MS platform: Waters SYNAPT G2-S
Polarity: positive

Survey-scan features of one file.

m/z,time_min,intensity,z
151.916,2.22,2.4e2,-
163.033,2.22,1.3e2,-
138.958,2.22,1.2e2,-
152.975,2.24,1.3e2,-
284.238,2.24,9.3e1,-
126.964,2.25,2.5e2,-
195.906,2.25,2.4e2,-
199.178,2.25,2.3e2,-
136.915,2.25,1.9e2,-
92.993,2.25,1.1e2,-
163.105,2.25,6.6e1,-
183.107,2.26,3.5e2,-
179.060,2.26,7.9e1,-
174.143,2.27,2.4e2,-
236.934,2.27,1.3e2,-
135.075,2.27,1.2e2,-
133.920,2.27,1.2e2,-
116.022,2.27,1.0e2,-
219.053,2.27,9.9e1,-
112.964,2.27,9.1e1,-
120.004,2.28,1.6e2,-
150.909,2.28,7.6e1,-
284.233,2.28,6.9e1,-
149.018,2.29,2.8e2,-
114.959,2.29,2.1e2,-
214.138,2.29,1.6e2,-
103.949,2.29,1.5e2,-
143.954,2.29,1.4e2,-
201.883,2.29,1.3e2,-
86.011,2.29,9.8e1,-
191.911,2.29,8.3e1,-
197.123,2.30,1.6e2,-
86.945,2.30,1.4e2,-
89.063,2.30,1.2e2,-
230.888,2.31,3.3e2,-
142.955,2.31,2.6e2,-
154.970,2.31,1.9e2,-
101.932,2.31,1.1e2,-
261.906,2.31,8.8e1,-
241.881,2.34,1.9e2,-
138.984,2.34,1.3e2,-
296.906,2.34,1.1e2,-
140.062,2.34,8.8e1,-
114.956,2.35,1.4e2,-
168.947,2.35,1.4e2,-
160.958,2.35,1.0e2,-
184.879,2.36,1.9e2,-
209.977,2.36,1.8e2,-
166.951,2.36,1.5e2,-
96.964,2.36,1.3e2,-
170.090,2.36,1.1e2,-
158.955,2.36,8.6e1,-
161.006,2.37,2.1e2,-
280.869,2.37,1.1e2,-
177.942,2.39,1.7e2,-
229.138,2.39,1.3e2,-
429.248,2.39,1.2e2,-
56.935,2.39,9.8e1,-
127.973,2.40,3.8e2,-
99.962,2.40,2.4e2,-
94.959,2.40,1.3e2,-
93.967,2.40,1.3e2,-
162.932,2.40,1.3e2,-
115.957,2.40,1.0e2,-
302.080,2.40,8.3e1,-
182.957,2.42,3.0e2,-
219.052,2.42,2.3e2,-
141.930,2.42,1.4e2,-
92.993,2.42,2.3e2,-
190.928,2.42,1.9e2,-
168.009,2.42,1.4e2,-
172.129,2.42,1.3e2,-
86.946,2.42,1.0e2,-
184.987,2.43,2.7e2,-
193.925,2.43,2.0e2,-
154.985,2.43,1.5e2,-
70.934,2.43,1.0e2,-
301.075,2.44,3.2e2,-
111.962,2.44,2.8e2,-
100.925,2.44,2.8e2,-
95.966,2.44,2.4e2,-
246.861,2.44,2.2e2,-
93.968,2.44,1.6e2,-
262.859,2.44,1.1e2,-
98.963,2.46,3.3e2,-
192.942,2.46,2.1e2,-
207.981,2.46,1.9e2,-
142.959,2.46,1.9e2,-
413.277,2.46,1.4e2,-
152.974,2.46,1.0e2,-
222.955,2.46,9.0e1,-
218.927,2.46,8.8e1,-
213.882,2.46,8.1e1,-
296.906,2.47,9.7e1,-
368.276,2.47,9.0e1,-
192.155,2.47,3.5e2,-
130.003,2.47,2.5e2,-
223.903,2.47,1.3e2,-
161.008,2.47,2.4e2,-
214.138,2.47,2.0e2,-
112.964,2.47,1.8e2,-
140.060,2.47,1.4e2,-
91.047,2.47,1.2e2,-
176.979,2.47,9.9e1,-
139.956,2.49,2.3e2,-
140.995,2.49,1.6e2,-
115.000,2.49,1.5e2,-
195.912,2.49,1.2e2,-
187.121,2.49,9.0e1,-
92.958,2.50,1.7e2,-
218.922,2.50,1.1e2,-
86.946,2.50,9.6e1,-
136.070,2.50,8.9e1,-
119.081,2.50,8.8e1,-
154.976,2.50,2.8e2,-
183.108,2.50,2.6e2,-
246.857,2.50,2.1e2,-
181.929,2.50,1.7e2,-
222.123,2.50,1.3e2,-
125.979,2.51,2.2e2,-
127.949,2.51,1.6e2,-
166.955,2.51,1.4e2,-
279.862,2.51,1.3e2,-
100.925,2.55,2.5e2,-
182.954,2.55,1.9e2,-
219.932,2.55,1.2e2,-
122.053,2.56,1.2e2,-
131.075,2.56,1.2e2,-
114.978,2.56,1.1e2,-
209.975,2.56,9.2e1,-
192.934,2.56,3.2e2,-
154.979,2.56,2.3e2,-
429.248,2.56,2.2e2,-
136.915,2.56,1.9e2,-
413.271,2.56,1.7e2,-
109.963,2.56,1.5e2,-
193.915,2.58,1.6e2,-
138.958,2.58,1.1e2,-
112.949,2.59,1.3e2,-
274.881,2.59,1.3e2,-
192.140,2.59,8.6e1,-
140.961,2.60,2.6e2,-
98.964,2.61,2.2e2,-
141.977,2.61,2.0e2,-
140.963,2.61,1.6e2,-
176.978,2.61,1.4e2,-
230.885,2.61,3.8e2,-
96.964,2.61,1.6e2,-
105.026,2.61,1.5e2,-
391.265,2.61,1.2e2,-
170.973,2.62,2.9e2,-
156.036,2.62,2.5e2,-
145.029,2.62,1.4e2,-
92.993,2.62,1.1e2,-
219.929,2.62,1.1e2,-
181.103,2.63,2.0e2,-
124.949,2.63,1.8e2,-
177.122,2.63,1.6e2,-
272.875,2.63,6.2e1,-
161.005,2.63,2.8e2,-
149.016,2.63,2.6e2,-
78.977,2.63,1.8e2,-
166.951,2.63,1.2e2,-
86.946,2.63,1.2e2,-
195.115,2.63,1.1e2,-
56.935,2.63,1.0e2,-
138.985,2.63,8.6e1,-
137.958,2.64,3.8e2,-
184.987,2.64,3.4e2,-
413.273,2.64,2.5e2,-
241.881,2.64,2.2e2,-
191.911,2.64,1.3e2,-
201.883,2.64,1.3e2,-
91.047,2.65,1.4e2,-
168.948,2.65,1.6e2,-
216.936,2.65,1.2e2,-
109.962,2.66,2.3e2,-
284.292,2.66,1.9e2,-
126.964,2.66,1.9e2,-
120.003,2.66,1.7e2,-
279.862,2.66,1.3e2,-
152.975,2.66,1.3e2,-
118.017,2.66,9.4e1,-
192.154,2.68,3.6e2,-
138.981,2.68,1.0e2,-
133.058,2.68,9.3e1,-
104.001,2.69,3.0e2,-
199.142,2.69,1.8e2,-
222.125,2.69,1.8e2,-
105.025,2.69,1.4e2,-
217.100,2.69,8.8e1,-
183.106,2.69,2.9e2,-
141.928,2.69,1.9e2,-
94.958,2.69,1.7e2,-
170.111,2.69,8.8e1,-
207.985,2.69,7.8e1,-
230.883,2.70,2.3e2,-
115.957,2.70,1.8e2,-
281.051,2.70,1.0e2,-
136.925,2.70,3.0e2,-
